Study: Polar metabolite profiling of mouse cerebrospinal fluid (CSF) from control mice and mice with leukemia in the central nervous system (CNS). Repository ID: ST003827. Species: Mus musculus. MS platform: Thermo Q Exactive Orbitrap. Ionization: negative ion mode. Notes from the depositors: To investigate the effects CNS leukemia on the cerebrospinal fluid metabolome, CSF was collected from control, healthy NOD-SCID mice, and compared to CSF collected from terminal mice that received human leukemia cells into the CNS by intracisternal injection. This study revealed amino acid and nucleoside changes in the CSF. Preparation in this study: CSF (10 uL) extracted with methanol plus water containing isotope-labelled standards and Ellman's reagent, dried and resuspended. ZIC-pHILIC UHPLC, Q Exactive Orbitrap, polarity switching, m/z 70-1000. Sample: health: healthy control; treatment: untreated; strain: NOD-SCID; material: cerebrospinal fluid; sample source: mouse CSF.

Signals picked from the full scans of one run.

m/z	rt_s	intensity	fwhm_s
290.999	481	5.3e5	16
423.096	481	4.4e5	11
406.045	481	4.3e5	22
523.075	481	3.9e5	6
378.074	481	3.9e5	17
480.104	481	3.9e5	10
512.090	481	3.8e5	6
437.075	482	3.7e6	16
349.059	482	1.1e6	22
379.070	482	9.9e5	22
435.096	482	4.9e5	14
317.033	482	4.1e5	12
247.027	482	2.1e6	11
306.036	482	1.8e6	24
189.052	482	1.7e6	44
359.044	482	1.6e6	7
323.079	482	1.1e6	8
301.057	482	9.7e5	24
333.064	482	8.5e5	30
422.004	482	8.2e5	11
122.976	482	7.0e5	25
224.003	482	6.7e5	5
98.025	482	6.3e5	56
221.030	482	5.9e5	11
339.036	482	5.3e5	11
287.022	482	5.3e5	10
447.059	482	4.6e5	10
399.090	482	4.4e5	13
139.051	482	4.3e5	11
246.030	483	5.2e5	10
336.075	484	2.7e6	8
334.059	484	2.4e6	8
389.074	484	2.1e6	19
390.049	484	1.5e6	14
278.057	484	1.1e6	11
321.047	484	1.1e6	11
350.054	484	9.4e5	8
436.079	484	8.9e5	14
404.065	484	7.9e5	7
205.036	484	6.2e5	24
393.068	484	6.1e5	19
467.086	484	5.6e5	11
466.102	484	5.0e5	8
378.086	484	4.8e5	13
193.008	484	4.2e5	10
366.086	484	4.2e5	10
355.015	484	4.0e5	3
325.067	484	3.9e5	13
361.023	484	3.9e5	21
406.081	484	3.9e5	14
363.074	485	1.1e6	20
321.064	485	9.6e5	14
251.997	485	8.8e5	19
311.008	485	8.8e5	8
335.077	485	8.6e5	9
405.049	485	7.3e5	8
350.080	485	5.8e5	10
463.090	485	5.7e5	24
104.991	485	5.2e5	11
332.062	485	4.9e5	13
125.036	485	4.4e5	13
464.087	485	4.4e5	19
346.059	485	3.9e5	10
351.074	487	3.3e6	10
378.049	487	3.0e6	11
377.054	487	1.3e6	14
421.080	487	9.4e5	17
380.065	487	6.6e5	14
393.049	487	6.1e5	9
277.022	487	4.4e5	8
495.080	487	2.6e6	10
362.042	487	1.9e6	10
160.025	487	1.7e6	52
389.054	487	8.2e5	28
475.054	487	6.9e5	10
435.059	487	5.4e5	8
137.105	487	4.9e5	14
348.038	487	4.3e5	10
138.986	487	4.0e5	6
255.062	487	3.9e5	11
387.038	488	4.8e6	8
364.070	488	2.7e6	9
361.058	488	2.1e6	16
333.028	489	3.7e6	10
332.044	489	2.9e6	16
351.038	489	2.3e6	15
464.073	489	1.5e6	11
386.042	489	1.2e6	6
433.080	489	1.2e6	13
327.048	489	1.1e6	9
153.067	489	1.1e6	68
332.032	489	8.6e5	10
356.084	489	8.3e5	7
345.027	489	8.1e5	13
494.084	489	6.2e5	14
321.028	489	6.0e5	8
381.049	489	5.8e5	8
477.070	489	5.4e5	6
375.038	489	5.1e5	5
137.025	489	4.8e5	13
